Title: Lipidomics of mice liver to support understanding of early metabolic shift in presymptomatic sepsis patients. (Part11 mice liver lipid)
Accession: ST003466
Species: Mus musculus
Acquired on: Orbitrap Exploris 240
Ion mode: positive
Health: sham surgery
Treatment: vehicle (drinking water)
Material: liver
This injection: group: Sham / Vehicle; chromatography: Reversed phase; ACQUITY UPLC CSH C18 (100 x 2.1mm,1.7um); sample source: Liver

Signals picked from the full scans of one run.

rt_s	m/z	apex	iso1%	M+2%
486	778.538	4.3e5	-	-
486	912.565	2.6e5	-	-
486	745.554	2.6e5	-	-
486	484.384	2.4e5	-	-
486	625.519	2.1e5	-	-
486	797.538	1.7e5	-	-
486	394.316	1.6e5	-	-
486	889.579	7.9e5	-	-
486	884.258	5.0e5	-	-
486	846.541	4.2e5	-	-
486	819.570	3.2e5	-	-
486	228.105	2.8e5	-	-
486	572.437	2.0e5	-	-
486	828.550	1.8e5	-	-
486	239.149	1.6e5	-	-
486	368.425	1.5e5	-	-
487	835.604	1.3e6	-	-
487	857.185	7.1e5	-	-
487	837.560	2.0e5	-	-
488	894.276	9.8e5	90	67
488	856.228	8.7e5	42	-
488	819.193	4.9e5	56	-
488	898.273	2.6e5	-	-
488	350.254	2.1e5	-	-
488	603.535	1.5e5	-	-
488	791.573	6.7e5	-	-
488	875.159	4.5e5	-	-
488	470.368	1.9e5	-	-
488	823.463	1.6e5	-	-
489	1482.053	6.7e5	79	43
489	874.161	4.1e5	-	-
489	885.257	2.8e5	-	-
489	856.583	1.7e5	-	-
489	832.582	1.6e6	46	-
489	817.192	8.1e5	72	-
489	858.185	5.9e5	-	-
489	836.608	4.3e5	40	-
489	236.168	4.0e5	-	-
489	848.554	3.3e5	-	-
489	649.476	2.7e5	-	-
